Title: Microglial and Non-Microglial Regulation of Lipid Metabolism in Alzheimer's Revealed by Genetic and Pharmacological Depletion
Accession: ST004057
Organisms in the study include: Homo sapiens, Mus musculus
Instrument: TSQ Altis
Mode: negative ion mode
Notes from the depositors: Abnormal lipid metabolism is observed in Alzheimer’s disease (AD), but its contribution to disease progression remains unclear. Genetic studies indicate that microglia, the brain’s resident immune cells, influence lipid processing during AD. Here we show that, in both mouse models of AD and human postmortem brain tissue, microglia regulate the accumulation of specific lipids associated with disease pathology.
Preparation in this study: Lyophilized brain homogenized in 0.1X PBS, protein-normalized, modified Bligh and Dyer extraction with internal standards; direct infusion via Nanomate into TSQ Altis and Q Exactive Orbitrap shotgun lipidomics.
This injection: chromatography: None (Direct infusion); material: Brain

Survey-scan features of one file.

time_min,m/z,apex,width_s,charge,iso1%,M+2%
0.21,691.1,9.9e4,12,-,-,-
0.21,874.9,9.4e4,10,-,-,-
0.21,610.9,9.4e4,14,-,-,-
0.21,860.6,9.3e4,6,-,-,-
0.21,777.4,9.2e4,16,-,-,-
0.21,623.6,9.1e4,14,-,-,-
0.21,604.1,9.1e4,18,-,-,-
0.21,712.9,9.1e4,10,-,-,-
0.21,859.5,8.3e4,8,-,-,-
0.21,990.3,8.0e4,10,-,-,-
0.21,652.1,7.7e4,10,-,-,-
0.21,896.1,7.0e4,12,-,-,-
0.21,816.0,6.4e4,10,-,-,-
0.21,856.9,6.1e4,4,-,-,-
0.21,897.6,4.7e4,17,-,-,-
0.23,838.7,1.5e5,12,1,59,-
0.23,658.6,1.3e5,5,-,-,-
0.23,837.5,1.2e5,23,-,-,-
0.23,730.8,1.1e5,10,-,-,-
0.23,717.9,1.1e5,18,-,-,-
0.23,661.2,1.0e5,3,-,-,-
0.23,890.9,1.0e5,6,-,-,-
0.23,777.8,1.0e5,23,-,-,-
0.23,826.9,1.0e5,11,-,-,-
0.23,760.1,1.0e5,28,-,-,-
0.23,667.2,9.9e4,13,-,-,-
0.23,770.1,9.8e4,5,-,-,-
0.23,917.3,9.7e4,15,-,-,-
0.23,881.1,9.6e4,12,-,-,-
0.23,713.3,9.5e4,7,-,-,-
0.23,893.1,9.4e4,10,1,86,-
0.23,864.2,9.2e4,4,-,-,-
0.23,735.8,9.1e4,12,-,-,-
0.23,853.8,9.1e4,4,-,-,-
0.23,695.9,8.9e4,18,-,-,-
0.23,723.4,8.4e4,10,-,-,-
0.23,978.9,7.8e4,11,-,-,-
0.23,998.4,7.5e4,18,-,-,-
0.23,706.9,7.3e4,18,-,-,-
0.23,651.2,6.9e4,7,-,-,-
0.23,611.7,6.6e4,13,-,-,-
0.23,996.4,5.5e4,17,-,-,-
0.24,830.6,1.3e5,18,-,-,-
0.24,738.8,1.2e5,36,-,-,-
0.24,807.4,1.2e5,22,-,-,-
0.24,872.7,1.1e5,22,-,-,-
0.24,667.8,1.1e5,25,-,-,-
0.24,665.0,1.1e5,14,-,-,-
0.24,776.8,1.1e5,14,-,-,-
0.24,883.2,1.0e5,7,-,-,-
0.24,603.3,9.6e4,17,-,-,-
0.24,719.6,9.3e4,7,-,-,-
0.24,660.4,9.2e4,11,-,-,-
0.24,884.7,9.0e4,14,-,-,-
0.24,856.3,8.9e4,19,-,-,-
0.24,882.1,8.8e4,10,-,-,-
0.24,612.9,8.3e4,18,-,-,-
0.24,930.5,8.1e4,5,-,-,-
0.24,960.6,8.1e4,15,1,86,-
0.24,928.3,8.0e4,13,-,-,-
0.24,902.3,7.8e4,13,-,-,-
0.24,956.4,7.7e4,24,-,-,-
0.24,954.5,7.1e4,14,1,87,-
0.24,975.6,7.0e4,9,1,89,-
0.24,982.9,6.8e4,10,-,-,-
0.24,935.6,6.6e4,7,1,86,-
0.24,606.1,6.3e4,13,-,-,-
0.24,957.8,6.2e4,17,-,-,-
0.25,679.4,2.3e5,14,-,-,-
0.25,788.5,2.2e5,16,-,-,-
0.25,710.3,2.1e5,18,-,-,-
0.25,793.9,1.3e5,6,-,-,-
0.25,727.5,1.2e5,16,-,-,-
0.25,694.9,1.1e5,15,-,-,-
0.25,654.9,1.1e5,11,-,-,-
0.25,725.1,1.0e5,8,-,-,-
0.25,602.1,1.0e5,14,-,-,-
0.25,674.9,1.0e5,22,-,-,-
0.25,685.5,9.7e4,14,-,-,-
0.25,916.2,9.6e4,6,-,-,-
0.25,925.1,9.4e4,19,-,-,-
0.25,614.7,9.1e4,16,-,-,-
0.25,705.8,9.1e4,16,-,-,-
0.25,809.8,9.0e4,5,-,-,-
0.25,842.2,9.0e4,6,-,-,-
0.25,765.8,8.7e4,16,-,-,-
0.25,643.7,8.7e4,19,-,-,-
0.25,699.4,8.5e4,13,-,-,-
0.25,909.5,8.3e4,8,-,-,-
0.25,638.9,7.8e4,13,-,-,-
0.25,715.1,7.8e4,16,-,-,-
0.25,906.0,7.7e4,8,-,-,-
0.25,925.8,7.6e4,6,-,-,-
0.25,969.2,7.5e4,8,-,-,-
0.25,971.6,7.1e4,5,-,-,-
0.25,632.1,7.0e4,13,-,-,-
0.25,991.6,6.9e4,5,-,-,-
0.25,635.8,6.9e4,14,-,-,-
0.25,912.0,6.4e4,14,-,-,-
0.25,989.3,6.3e4,6,-,-,-
0.25,612.2,4.5e4,11,-,-,-
0.27,810.7,1.5e5,12,-,-,-
0.27,764.5,1.3e5,6,-,-,-
0.27,684.3,1.2e5,9,-,-,-
0.27,803.9,9.8e4,14,-,-,-
0.27,619.9,9.8e4,13,-,-,-
0.27,606.8,9.1e4,15,-,-,-
0.27,851.3,9.0e4,7,-,-,-
0.27,757.7,8.9e4,21,-,-,-
0.27,867.1,8.6e4,7,-,-,-
0.27,754.3,8.5e4,5,-,-,-
0.27,890.5,8.4e4,6,-,-,-
0.27,849.6,8.3e4,7,-,-,-
0.27,636.3,7.8e4,14,-,-,-
0.27,985.8,7.7e4,6,-,-,-
0.27,689.8,7.6e4,22,-,-,-
0.27,979.9,7.6e4,14,-,-,-
0.27,914.8,7.0e4,6,-,-,-
0.27,953.3,7.0e4,10,-,-,-
0.27,967.0,6.9e4,9,1,96,-
0.27,942.2,6.4e4,4,-,-,-
0.27,995.4,6.4e4,7,-,-,-
0.28,816.4,1.5e5,6,1,74,-
0.28,769.5,1.3e5,18,-,-,-
0.28,814.5,1.2e5,7,1,79,-
0.28,820.4,1.2e5,17,-,-,-
0.28,802.9,9.3e4,13,-,-,-
0.28,861.0,9.1e4,7,-,-,-
0.28,741.0,8.5e4,14,-,-,-
0.28,622.7,8.5e4,20,-,-,-
0.28,714.2,8.4e4,12,-,-,-
0.28,787.2,8.4e4,6,-,-,-
0.28,782.0,8.1e4,18,-,-,-
0.28,827.7,7.8e4,13,-,-,-
0.28,843.6,7.5e4,6,-,-,-
0.28,957.1,6.8e4,11,-,-,-
0.28,998.9,6.1e4,15,-,-,-
0.29,761.3,1.2e5,9,-,-,-
0.29,680.1,1.2e5,10,-,-,-
0.29,737.1,1.1e5,18,-,-,-
0.29,869.5,1.1e5,19,-,-,-
0.29,773.5,1.1e5,18,-,-,-
0.29,852.5,1.0e5,16,-,-,-
0.29,856.7,1.0e5,10,-,-,-
0.29,652.5,9.4e4,7,-,-,-
0.29,731.4,8.5e4,15,-,-,-
0.29,665.9,8.5e4,3,-,-,-
0.29,706.6,8.4e4,4,-,-,-
0.29,942.8,8.3e4,4,-,-,-
0.29,889.3,7.9e4,10,-,-,-
0.29,922.6,7.7e4,14,-,-,-
0.29,966.0,6.7e4,22,-,-,-
0.31,762.4,1.5e5,16,1,69,-
0.31,745.1,1.1e5,8,-,-,-
0.31,823.6,1.1e5,24,-,-,-
0.31,965.3,1.1e5,4,-,-,-
0.31,797.1,1.1e5,12,-,-,-
0.31,661.8,1.0e5,15,-,-,-
0.31,959.0,1.0e5,6,-,-,-
0.31,785.5,9.7e4,23,-,-,-
0.31,926.7,9.6e4,6,-,-,-
0.31,975.0,9.6e4,15,-,-,-
0.31,683.2,9.6e4,19,-,-,-
0.31,799.5,9.3e4,16,-,-,-
0.31,820.0,8.2e4,6,-,-,-
0.31,648.3,8.2e4,6,-,-,-
0.31,976.6,7.6e4,7,-,-,-
0.31,923.6,7.5e4,10,1,85,-
0.31,932.6,7.4e4,6,-,-,-
0.31,894.7,7.4e4,7,-,-,-
0.31,983.8,7.4e4,25,-,-,-
0.31,994.4,6.6e4,14,-,-,-
0.31,974.2,5.6e4,6,-,-,-
0.32,742.5,1.4e5,11,-,-,-
0.32,753.9,1.3e5,5,-,-,-
0.32,629.7,1.3e5,16,-,-,-
0.32,850.9,1.2e5,19,-,-,-
0.32,688.9,1.1e5,6,-,-,-
0.32,818.2,1.1e5,11,-,-,-
0.32,858.1,1.0e5,6,-,-,-
0.32,798.2,1.0e5,10,-,-,-
0.32,718.4,1.0e5,12,-,-,-
0.32,789.0,9.8e4,10,-,-,-
0.32,631.0,9.7e4,7,-,-,-
0.32,725.6,9.1e4,15,-,-,-
0.32,986.7,8.5e4,12,-,-,-
0.32,962.1,8.4e4,21,-,-,-
0.32,654.2,7.8e4,3,-,-,-
0.32,863.9,7.7e4,8,-,-,-
0.32,664.5,7.7e4,22,-,-,-
0.32,712.0,7.5e4,5,-,-,-
0.32,607.6,7.5e4,17,-,-,-
0.32,677.5,7.5e4,14,-,-,-
0.32,866.2,7.4e4,6,-,-,-
0.32,943.5,6.8e4,2,-,-,-
0.32,947.7,6.2e4,13,-,-,-
0.32,997.2,5.6e4,13,-,-,-
0.32,939.2,5.5e4,7,-,-,-
0.32,994.9,4.7e4,8,-,-,-
0.33,883.6,1.5e5,19,-,-,-
0.33,744.8,1.5e5,6,1,74,-
0.33,700.7,1.1e5,14,-,-,-
0.33,765.5,1.1e5,10,-,-,-
0.33,628.6,1.1e5,23,-,-,-
0.33,732.4,1.1e5,5,-,-,-
0.33,669.9,1.0e5,32,-,-,-
0.33,736.6,9.6e4,6,-,-,-
0.33,615.5,9.5e4,4,-,-,-
0.33,656.0,9.5e4,15,-,-,-
0.33,782.7,9.1e4,24,-,-,-
0.33,671.9,9.0e4,16,-,-,-
0.33,717.2,9.0e4,9,-,-,-
0.33,698.8,8.8e4,18,-,-,-
0.33,609.1,8.7e4,18,-,-,-
0.33,805.8,8.6e4,10,-,-,-
0.33,983.3,8.4e4,5,-,-,-
0.33,911.5,8.2e4,19,-,-,-
0.33,697.2,8.0e4,12,-,-,-
0.33,675.8,7.8e4,34,-,-,-
0.33,719.3,7.8e4,14,-,-,-
0.33,663.1,7.8e4,9,-,-,-
0.33,617.5,7.7e4,22,-,-,-
0.33,876.9,7.5e4,14,-,-,-
0.33,650.8,7.3e4,8,-,-,-
0.33,649.8,7.2e4,9,-,-,-
0.33,649.0,5.6e4,7,-,-,-
0.35,749.9,1.2e5,8,-,-,-
0.35,724.7,1.1e5,8,-,-,-
0.35,680.5,1.1e5,17,-,-,-
0.35,636.9,1.0e5,9,-,-,-
0.35,833.7,1.0e5,15,-,-,-
0.35,817.3,1.0e5,10,-,-,-
0.35,800.9,9.6e4,16,-,-,-
0.35,696.7,9.5e4,18,-,-,-
0.35,733.8,9.3e4,14,-,-,-
0.35,619.0,9.2e4,14,-,-,-
0.35,621.1,8.7e4,19,-,-,-
0.35,676.5,7.8e4,7,-,-,-
0.35,632.3,7.2e4,10,-,-,-
0.35,992.9,6.0e4,10,-,-,-
0.36,828.6,1.2e5,8,-,-,-
0.36,701.6,1.2e5,8,-,-,-
0.36,811.1,1.1e5,4,-,-,-
0.36,727.0,1.1e5,5,-,-,-
0.36,734.5,1.1e5,11,-,-,-
0.36,854.5,1.0e5,34,-,-,-
0.36,980.8,9.2e4,12,-,-,-
0.36,665.8,9.0e4,10,-,-,-
0.36,618.0,8.4e4,7,-,-,-
0.36,627.6,8.1e4,30,-,-,-
0.36,941.0,6.5e4,17,-,-,-
0.36,950.2,5.9e4,8,-,-,-
0.36,995.8,5.4e4,7,-,-,-
0.37,755.7,1.1e5,8,-,-,-
0.37,853.1,1.1e5,15,-,-,-
0.37,669.0,9.8e4,36,-,-,-
0.37,843.0,9.5e4,9,-,-,-
0.37,827.5,7.8e4,6,-,-,-
0.39,833.3,1.3e5,15,-,-,-
0.39,647.7,1.2e5,3,-,-,-
0.39,845.7,1.1e5,30,-,-,-
0.39,640.0,1.1e5,6,-,-,-
0.39,716.8,9.2e4,7,-,-,-
0.39,646.8,8.7e4,14,-,-,-
0.39,892.5,8.5e4,4,-,-,-
0.39,958.1,8.0e4,8,-,-,-
0.39,638.4,7.2e4,12,-,-,-
0.39,929.9,6.8e4,8,-,-,-
0.40,714.9,1.1e5,18,-,-,-
0.40,764.4,1.1e5,4,-,-,-
0.40,656.6,1.1e5,23,-,-,-
0.40,704.9,1.0e5,18,-,-,-
0.40,861.5,9.6e4,3,-,-,-
0.40,825.7,9.5e4,5,-,-,-
0.40,713.5,9.2e4,3,-,-,-
0.40,785.0,9.1e4,14,-,-,-
0.40,683.8,9.0e4,12,-,-,-
0.40,878.0,8.8e4,6,-,-,-
0.40,676.9,8.8e4,22,-,-,-
0.40,772.1,8.7e4,10,-,-,-
0.40,907.3,8.3e4,8,-,-,-
0.40,905.5,7.6e4,6,-,-,-
0.40,882.2,7.6e4,5,-,-,-
0.40,651.1,7.6e4,5,-,-,-
0.40,931.9,7.2e4,6,-,-,-
0.40,930.8,7.0e4,7,-,-,-
0.40,975.5,6.8e4,5,-,-,-
0.40,977.7,6.3e4,10,-,-,-
0.41,876.4,1.1e5,21,-,-,-
0.41,858.8,1.0e5,10,-,-,-
0.41,685.8,9.9e4,5,-,-,-
0.41,881.6,9.9e4,8,-,-,-
0.41,839.5,9.6e4,15,-,-,-
0.41,907.9,9.3e4,17,1,79,-
0.41,891.9,8.8e4,17,-,-,-
0.41,871.7,8.6e4,5,-,-,-
0.41,639.2,8.5e4,8,-,-,-
0.41,704.3,8.4e4,5,-,-,-
0.41,802.4,8.1e4,18,-,-,-
0.41,919.1,8.1e4,8,-,-,-
0.41,771.1,7.8e4,4,-,-,-
0.41,906.3,7.7e4,14,-,-,-
0.41,971.0,7.4e4,21,-,-,-
0.41,909.5,7.4e4,6,-,-,-
0.41,955.9,7.4e4,5,-,-,-
0.41,914.3,7.4e4,14,-,-,-
0.41,897.1,7.3e4,21,-,-,-
0.41,936.9,7.2e4,18,-,-,-
0.41,913.5,6.7e4,13,-,-,-
0.41,934.4,6.1e4,4,-,-,-
0.43,684.9,1.4e5,11,-,-,-
0.43,799.2,1.2e5,10,-,-,-
0.43,695.2,1.1e5,5,-,-,-
0.43,665.3,1.1e5,7,-,-,-
0.43,666.7,1.1e5,10,-,-,-
0.43,723.1,1.0e5,11,-,-,-
0.43,921.1,9.3e4,15,-,-,-
0.43,900.4,8.6e4,14,-,-,-
0.43,733.2,7.8e4,12,-,-,-
0.43,854.9,7.0e4,10,-,-,-
0.43,976.9,6.1e4,5,-,-,-
0.43,987.0,6.0e4,7,-,-,-
0.43,912.8,5.8e4,3,-,-,-
0.44,657.5,1.0e5,8,-,-,-
0.44,652.9,9.2e4,15,-,-,-
0.44,745.3,7.1e4,8,-,-,-
0.44,614.2,7.1e4,11,-,-,-
0.45,888.2,7.4e4,5,-,-,-
0.45,969.2,7.1e4,10,-,-,-
0.45,607.2,5.2e4,10,-,-,-
0.47,804.8,1.0e5,12,-,-,-
0.47,638.0,7.3e4,23,-,-,-
0.47,637.3,7.3e4,16,-,-,-
0.48,774.9,1.8e5,13,-,-,-
0.48,670.8,1.5e5,8,-,-,-
0.48,734.1,1.1e5,9,-,-,-
0.48,818.9,1.0e5,23,-,-,-
0.48,807.4,9.5e4,8,-,-,-
0.48,725.1,9.2e4,14,-,-,-
0.48,859.7,8.4e4,20,-,-,-
0.48,814.7,7.6e4,5,-,-,-
0.48,808.0,6.8e4,3,-,-,-
0.48,985.7,5.8e4,6,-,-,-
0.48,959.5,5.7e4,4,-,-,-
0.49,786.5,1.5e5,18,-,-,-
0.49,882.4,1.2e5,9,-,-,-
0.49,865.7,1.2e5,14,-,-,-
0.49,723.6,1.1e5,31,-,-,-
0.49,887.4,1.1e5,9,-,-,-
0.49,909.4,1.0e5,8,-,-,-
0.49,855.7,9.8e4,6,-,-,-
0.49,631.3,9.4e4,15,-,-,-
0.49,677.8,9.4e4,12,-,-,-
0.49,642.6,8.3e4,17,-,-,-
0.49,894.3,8.0e4,12,-,-,-
0.49,704.7,7.9e4,10,-,-,-
0.49,964.5,7.2e4,20,-,-,-
0.49,692.4,7.0e4,10,-,-,-
0.51,874.9,1.2e5,10,-,-,-
0.51,824.5,1.2e5,26,1,72,-
0.51,811.1,1.1e5,4,-,-,-
0.51,787.2,1.1e5,6,-,-,-
0.51,690.2,9.9e4,23,-,-,-
0.51,752.8,9.8e4,9,-,-,-
0.51,666.3,9.7e4,10,-,-,-
0.51,660.0,9.0e4,14,-,-,-
0.51,815.3,8.2e4,9,-,-,-
0.51,828.0,7.8e4,38,-,-,-
0.51,977.4,7.6e4,25,-,-,-
0.51,978.4,7.6e4,27,1,89,-
0.51,912.4,7.5e4,4,-,-,-
0.51,605.8,7.4e4,10,-,-,-
0.51,718.8,7.4e4,4,-,-,-
0.51,800.0,7.3e4,23,-,-,-
0.51,630.1,7.0e4,14,-,-,-
0.51,941.2,6.8e4,4,1,92,-
0.51,628.0,6.4e4,10,-,-,-
0.51,915.2,6.3e4,10,-,-,-
0.51,958.6,5.8e4,5,-,-,-
0.51,624.3,5.8e4,6,-,-,-
0.52,735.4,1.2e5,6,-,-,-
0.52,883.5,1.2e5,18,-,-,-
0.52,654.7,1.0e5,4,-,-,-
0.52,879.5,9.3e4,18,-,-,-
0.52,664.8,9.3e4,17,-,-,-
0.52,918.7,9.0e4,9,-,-,-
0.52,827.1,8.6e4,29,-,-,-
0.52,936.4,8.6e4,16,-,-,-
0.52,960.4,8.1e4,16,-,-,-
0.52,630.5,7.9e4,18,-,-,-
0.52,698.5,7.8e4,19,-,-,-
0.52,871.3,7.7e4,15,-,-,-
0.52,994.7,7.7e4,6,-,-,-
0.52,897.8,6.9e4,10,-,-,-
0.53,673.7,1.2e5,26,-,-,-
0.53,662.5,1.1e5,41,-,-,-
0.53,837.8,1.1e5,6,-,-,-
0.53,741.4,9.4e4,14,-,-,-
0.53,618.7,9.0e4,9,-,-,-
0.53,823.9,8.7e4,9,-,-,-
